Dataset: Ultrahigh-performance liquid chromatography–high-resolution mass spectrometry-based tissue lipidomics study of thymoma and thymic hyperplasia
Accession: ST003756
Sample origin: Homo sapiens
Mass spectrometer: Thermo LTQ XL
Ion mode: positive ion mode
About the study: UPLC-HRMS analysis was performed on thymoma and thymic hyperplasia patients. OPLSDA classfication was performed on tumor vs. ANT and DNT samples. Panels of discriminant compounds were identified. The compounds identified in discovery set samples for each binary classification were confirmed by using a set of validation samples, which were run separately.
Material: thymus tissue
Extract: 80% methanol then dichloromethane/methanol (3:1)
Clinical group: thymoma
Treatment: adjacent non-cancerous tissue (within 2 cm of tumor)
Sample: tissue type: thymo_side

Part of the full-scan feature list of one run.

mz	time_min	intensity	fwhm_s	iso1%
685.201	7.41	1.5e3	96	-
126.110	7.41	1.5e3	17	-
287.073	7.41	1.3e3	24	-
1142.257	7.41	1.1e3	21	-
242.175	7.41	1.0e3	14	-
452.921	7.43	1.6e3	52	-
171.991	7.43	1.5e3	10	-
246.169	7.43	1.3e3	22	-
185.172	7.43	1.2e3	10	-
573.489	7.45	4.2e3	51	-
232.190	7.45	2.2e3	74	-
154.072	7.45	1.4e3	7	-
909.256	7.45	1.3e3	26	-
316.963	7.47	3.8e3	42	-
204.122	7.47	2.1e3	15	-
384.352	7.47	1.5e3	11	-
340.924	7.47	1.1e3	8	-
490.917	7.49	1.3e3	31	-
228.990	7.49	1.1e3	11	-
104.126	7.49	1.1e3	9	-
314.341	7.51	1.4e3	26	-
196.749	7.53	5.5e3	17	-
146.080	7.53	2.4e3	54	-
458.346	7.53	1.6e3	30	-
209.023	7.53	1.4e3	93	-
157.169	7.53	1.1e3	14	-
568.563	7.55	5.4e3	94	-
681.481	7.55	4.9e3	81	-
273.493	7.55	3.8e3	45	-
429.371	7.55	2.6e3	11	-
128.106	7.55	1.7e3	8	-
636.397	7.55	1.5e3	11	-
634.449	7.55	1.4e3	66	-
574.492	7.55	1.4e3	9	-
320.315	7.55	1.4e3	14	-
280.096	7.55	1.3e3	18	-
184.133	7.55	1.2e3	14	-
166.122	7.55	1.1e3	10	-
432.279	7.55	1.1e3	11	-
398.230	7.55	1.1e3	24	-
115.086	7.57	3.3e3	17	-
634.621	7.57	3.1e3	46	-
137.107	7.57	1.5e3	19	-
384.338	7.57	1.3e3	18	-
294.206	7.57	1.3e3	33	-
272.258	7.57	1.3e3	7	-
241.523	7.57	1.2e3	11	-
310.988	7.57	1.2e3	31	-
167.117	7.57	1.1e3	8	-
147.055	7.58	1.4e3	32	-
101.107	7.58	1.1e3	35	-
618.292	7.60	1.9e3	11	-
156.101	7.60	1.5e3	63	-
196.669	7.60	1.3e3	18	-
196.750	7.62	5.2e3	14	-
600.517	7.62	4.1e3	63	-
736.539	7.62	2.7e3	63	-
205.074	7.62	1.6e3	35	-
196.832	7.62	1.3e3	9	-
163.132	7.62	1.1e3	14	-
198.631	7.64	1.8e3	6	-
132.099	7.64	1.8e3	23	-
183.112	7.64	1.5e3	67	-
127.049	7.64	1.3e3	16	-
174.156	7.64	1.2e3	17	-
500.918	7.64	1.1e3	11	-
162.148	7.64	1.1e3	26	-
173.128	7.64	1.1e3	15	-
663.452	7.66	2.3e3	14	-
116.126	7.66	1.3e3	9	-
258.206	7.66	1.3e3	8	-
152.081	7.66	1.3e3	11	-
429.412	7.66	1.2e3	17	-
177.008	7.66	1.2e3	7	-
174.148	7.66	1.1e3	9	-
190.107	7.68	1.6e3	12	-
834.236	7.70	2.6e3	25	-
618.312	7.70	1.9e3	13	-
241.530	7.70	1.3e3	13	-
274.237	7.70	1.1e3	14	-
177.102	7.72	2.0e3	64	-
384.950	7.72	1.3e3	24	-
450.942	7.72	1.2e3	33	-
177.037	7.72	1.2e3	24	-
290.196	7.72	1.1e3	9	-
122.080	7.74	1.7e3	118	-
124.075	7.74	1.6e3	117	-
120.055	7.74	1.6e3	7	-
465.374	7.74	1.5e3	50	-
246.169	7.74	1.4e3	13	-
103.049	7.74	1.2e3	11	-
332.330	7.75	1.2e3	19	-
636.396	7.75	1.2e3	13	-
198.638	7.77	3.1e3	35	-
130.049	7.77	2.3e3	27	-
431.410	7.77	1.6e3	35	-
184.133	7.77	1.3e3	21	-
340.925	7.77	1.2e3	8	-
662.643	7.79	2.2e3	23	-
380.336	7.79	1.6e3	82	-
966.114	7.79	1.6e3	7	-
196.829	7.79	1.1e3	14	-
162.076	7.79	1.1e3	15	-
398.231	7.81	1.5e3	6	-
281.117	7.81	1.4e3	25	-
126.091	7.81	1.4e3	20	-
444.402	7.81	1.3e3	25	-
737.544	7.81	1.3e3	54	-
174.163	7.81	1.2e3	9	-
169.076	7.81	1.1e3	9	-
189.086	7.81	1.1e3	8	-
494.968	7.83	1.7e3	70	-
142.049	7.83	1.5e3	33	-
209.153	7.83	1.3e3	15	-
196.753	7.85	4.6e3	5	-
141.138	7.85	2.2e3	14	-
834.233	7.85	1.7e3	11	58
383.398	7.85	1.7e3	8	-
272.257	7.85	1.2e3	9	-
682.486	7.85	1.1e3	7	-
259.965	7.87	1.4e3	18	-
296.258	7.87	1.3e3	14	-
210.133	7.89	1.2e3	18	-
202.180	7.89	1.2e3	14	-
425.360	7.89	1.2e3	10	-
302.232	7.89	1.1e3	21	-
196.096	7.89	1.1e3	11	-
908.255	7.91	3.3e3	56	-
198.645	7.91	2.3e3	16	-
146.980	7.91	1.5e3	18	-
319.303	7.91	1.3e3	9	-
179.063	7.93	1.3e3	23	-
540.533	7.93	1.2e3	15	-
432.278	7.95	1.8e3	34	-
280.096	7.95	1.4e3	11	-
105.069	7.95	1.3e3	27	-
200.164	7.95	1.2e3	11	-
112.094	7.95	1.1e3	21	-
283.282	7.96	1.2e3	22	-
909.258	7.98	1.7e3	14	-
154.072	7.98	1.6e3	27	-
104.125	7.98	1.4e3	32	-
340.924	7.98	1.3e3	8	-
299.305	7.98	1.0e3	22	-
156.138	8.00	1.6e3	26	-
272.938	8.00	1.6e3	10	-
610.182	8.00	1.6e3	26	-
136.075	8.00	1.3e3	42	-
196.671	8.00	1.1e3	15	-
158.165	8.02	1.3e3	7	-
592.370	8.02	1.3e3	9	-
190.107	8.02	1.2e3	17	-
120.055	8.02	1.2e3	24	-
196.831	8.02	1.1e3	9	-
294.206	8.04	1.8e3	16	-
257.174	8.04	1.4e3	48	-
242.175	8.04	1.4e3	29	-
145.096	8.04	1.3e3	11	-
198.627	8.04	1.2e3	9	-
295.003	8.04	1.1e3	16	-
280.263	8.06	2.1e3	163	-
129.065	8.06	1.5e3	25	-
352.232	8.06	1.4e3	38	-
490.917	8.06	1.4e3	41	-
185.128	8.06	1.2e3	19	-
215.092	8.06	1.1e3	14	-
417.375	8.06	1.1e3	15	-
429.378	8.08	2.3e3	25	-
344.227	8.08	2.0e3	14	-
208.133	8.08	2.0e3	19	-
128.106	8.08	1.6e3	29	-
389.396	8.08	1.3e3	22	-
659.625	8.08	1.1e3	19	-
780.632	8.10	2.5e3	23	39
618.303	8.10	2.1e3	25	-
682.484	8.10	1.8e3	19	-
315.463	8.10	1.4e3	25	-
287.073	8.10	1.3e3	22	-
153.102	8.10	1.2e3	33	-
320.315	8.10	1.2e3	23	-
152.081	8.10	1.1e3	10	-
966.097	8.12	1.7e3	27	-
391.271	8.12	1.6e3	17	-
260.185	8.12	1.3e3	7	-
146.980	8.12	1.3e3	13	-
251.959	8.12	1.3e3	49	-
414.319	8.12	1.2e3	39	-
151.086	8.14	1.5e3	11	-
126.110	8.14	1.4e3	70	-
174.148	8.14	1.2e3	16	-
198.642	8.15	3.2e3	14	-
450.942	8.15	1.2e3	11	-
178.122	8.15	1.1e3	9	-
198.646	8.17	2.2e3	8	-
217.191	8.17	1.8e3	56	-
760.218	8.17	1.8e3	106	-
298.346	8.17	1.4e3	46	-
429.384	8.19	2.4e3	15	-
202.107	8.19	1.6e3	46	-
274.237	8.19	1.6e3	10	-
116.126	8.19	1.4e3	9	-
202.086	8.19	1.4e3	5	-
127.049	8.19	1.3e3	14	-
158.964	8.21	1.4e3	46	-
141.102	8.21	1.1e3	15	-
142.086	8.23	2.5e3	16	-
178.158	8.23	1.3e3	42	-
424.361	8.23	1.2e3	7	-
471.006	8.23	1.1e3	9	-
200.128	8.25	1.6e3	79	-
246.169	8.25	1.4e3	22	-
238.050	8.25	1.4e3	60	-
112.094	8.25	1.2e3	8	-
662.643	8.27	1.9e3	32	-
214.252	8.27	1.4e3	64	-
151.086	8.27	1.4e3	10	-
137.107	8.27	1.1e3	14	-
339.007	8.27	1.1e3	15	-
101.070	8.29	1.6e3	90	-
196.751	8.31	5.9e3	13	-
523.598	8.31	5.1e3	38	-
198.638	8.31	3.9e3	21	-
224.956	8.31	1.9e3	31	-
205.074	8.31	1.7e3	48	-
384.336	8.31	1.6e3	16	-
200.164	8.31	1.4e3	11	-
196.831	8.31	1.4e3	21	-
121.124	8.31	1.2e3	9	-
612.589	8.31	1.2e3	9	-
121.120	8.31	1.2e3	9	-
158.081	8.33	4.1e3	16	-
794.550	8.33	2.5e3	88	-
490.423	8.33	2.3e3	10	-
132.137	8.33	1.3e3	42	-
131.081	8.33	1.1e3	14	-
355.038	8.35	1.7e3	38	-
227.164	8.35	1.5e3	17	-
132.112	8.35	1.5e3	29	-
272.258	8.35	1.4e3	11	-
834.237	8.36	2.1e3	30	-
130.049	8.36	2.0e3	10	-
156.138	8.36	2.0e3	15	-
114.110	8.36	1.9e3	105	-
242.175	8.36	1.6e3	9	-
427.388	8.36	1.5e3	7	-
280.096	8.36	1.4e3	30	-
468.387	8.36	1.4e3	16	-
236.167	8.36	1.2e3	10	-
465.374	8.36	1.2e3	11	-
177.037	8.36	1.1e3	9	-
134.080	8.38	1.5e3	55	-
834.244	8.38	1.4e3	8	-
283.282	8.38	1.3e3	8	-
302.268	8.38	1.3e3	13	-
152.081	8.38	1.3e3	19	-
188.164	8.38	1.2e3	21	-
189.102	8.38	1.1e3	16	-
518.454	8.40	4.4e3	66	-
257.174	8.40	1.6e3	22	-
298.346	8.40	1.4e3	9	-
383.398	8.40	1.1e3	11	-
155.081	8.42	1.5e3	37	-
215.164	8.42	1.3e3	72	-
181.133	8.44	2.1e3	54	-
495.567	8.44	1.4e3	77	-
301.141	8.44	1.3e3	19	-
196.117	8.46	2.1e3	31	-
414.320	8.46	1.3e3	45	-
131.162	8.46	1.3e3	39	-
258.206	8.46	1.3e3	21	-
230.175	8.46	1.2e3	17	-
362.325	8.46	1.2e3	11	-
143.117	8.46	1.0e3	5	-
384.338	8.48	1.6e3	13	-
127.050	8.48	1.4e3	34	-
196.671	8.48	1.2e3	25	-
319.303	8.48	1.1e3	17	-
612.592	8.48	1.1e3	9	-
909.253	8.50	1.4e3	23	-
274.201	8.50	1.2e3	25	-
104.114	8.50	1.2e3	21	-
358.372	8.50	1.1e3	13	-
429.364	8.52	2.0e3	11	-
287.073	8.52	1.8e3	55	-
190.107	8.52	1.8e3	9	-
966.067	8.52	1.6e3	15	-
156.101	8.52	1.2e3	31	-
340.924	8.52	1.2e3	31	-
137.070	8.54	2.3e3	59	-
127.122	8.54	2.0e3	41	-
393.289	8.54	2.0e3	19	-
332.330	8.54	1.4e3	10	-
105.069	8.54	1.3e3	24	-
178.122	8.54	1.3e3	25	-
231.116	8.56	6.0e3	25	-
198.648	8.56	2.1e3	7	-
141.065	8.56	1.9e3	15	-
380.336	8.56	1.7e3	44	-
171.112	8.56	1.3e3	17	-
126.065	8.56	1.3e3	19	-
398.231	8.57	1.4e3	25	-
490.423	8.57	1.3e3	19	-
432.278	8.57	1.3e3	24	-
116.126	8.57	1.2e3	19	-
592.370	8.57	1.1e3	11	-
169.133	8.59	1.3e3	7	-
274.237	8.59	1.3e3	21	-
267.065	8.59	1.3e3	13	-
504.970	8.59	1.3e3	24	-
408.367	8.59	1.1e3	9	-
196.756	8.61	4.9e3	7	-
794.562	8.61	2.3e3	24	-
618.284	8.61	2.0e3	15	-
519.458	8.61	1.8e3	47	-
153.102	8.61	1.7e3	22	-
641.625	8.61	1.5e3	10	-
294.206	8.61	1.4e3	27	-
315.454	8.61	1.2e3	15	-
200.164	8.61	1.1e3	8	-
241.520	8.61	1.1e3	8	-
141.101	8.63	1.1e3	23	-
198.637	8.65	3.1e3	17	-
383.398	8.65	1.4e3	30	-
256.263	8.65	1.3e3	24	-
429.412	8.65	1.3e3	33	-
204.123	8.65	1.3e3	34	-
259.965	8.65	1.2e3	19	-
136.075	8.67	1.6e3	50	-
246.169	8.69	1.4e3	11	-
131.081	8.71	1.9e3	23	-
129.065	8.71	1.7e3	19	-
511.307	8.71	1.7e3	9	-
288.216	8.71	1.3e3	15	-
156.149	8.71	1.3e3	37	-
196.832	8.71	1.1e3	12	-
551.629	8.73	3.1e3	63	-
214.252	8.73	1.4e3	21	-
465.375	8.73	1.3e3	24	-
160.133	8.75	2.4e3	9	-
966.067	8.75	1.7e3	13	-
489.395	8.75	1.2e3	8	-
158.117	8.77	4.7e3	42	-
218.138	8.77	4.1e3	28	-
273.493	8.77	3.4e3	15	-
152.070	8.77	2.1e3	21	-
355.038	8.77	2.0e3	25	-
158.964	8.77	1.9e3	63	-
116.126	8.77	1.3e3	25	-
170.117	8.78	1.6e3	46	-
196.673	8.78	1.2e3	29	-
236.167	8.78	1.2e3	7	-
315.453	8.78	1.1e3	13	-
471.421	8.78	1.1e3	20	-
256.180	8.80	1.8e3	57	-
306.242	8.80	1.3e3	32	-
444.402	8.80	1.3e3	58	-
198.640	8.82	3.5e3	38	-
118.087	8.82	2.3e3	15	-
132.099	8.82	2.0e3	16	-
159.112	8.82	2.0e3	33	-
189.086	8.82	1.4e3	36	-
147.055	8.82	1.3e3	29	-
310.988	8.82	1.3e3	23	-
279.151	8.82	1.2e3	9	-
569.567	8.84	2.2e3	60	-
413.264	8.84	1.8e3	36	-
398.986	8.84	1.7e3	86	-
118.088	8.84	1.6e3	13	-
352.231	8.84	1.2e3	14	-
641.624	8.84	1.2e3	7	-
198.633	8.86	1.4e3	7	-
267.065	8.86	1.3e3	39	-
143.117	8.86	1.2e3	9	-
582.590	8.86	1.1e3	11	-
504.970	8.86	1.1e3	15	-
364.231	8.88	1.3e3	29	-
458.345	8.88	1.2e3	22	-
492.402	8.90	2.2e3	32	-
169.097	8.90	2.0e3	98	-
519.458	8.90	1.3e3	17	-
618.284	8.92	2.1e3	13	-
146.980	8.92	1.4e3	15	-
434.910	8.92	1.2e3	20	-
185.172	8.92	1.2e3	16	-
190.830	8.92	1.1e3	15	-
1142.257	8.92	1.1e3	13	-
196.753	8.94	5.2e3	23	-
590.424	8.94	1.6e3	89	-
126.065	8.94	1.5e3	63	-
659.625	8.94	1.4e3	33	-
178.158	8.94	1.4e3	29	-
158.096	8.94	1.3e3	11	-
314.341	8.94	1.3e3	18	-
568.564	8.96	6.4e3	69	-
172.096	8.96	4.1e3	11	-
112.094	8.96	1.6e3	40	-
288.216	8.96	1.5e3	8	-
166.122	8.96	1.3e3	29	-
230.174	8.96	1.2e3	15	-
388.252	8.98	1.6e3	24	-
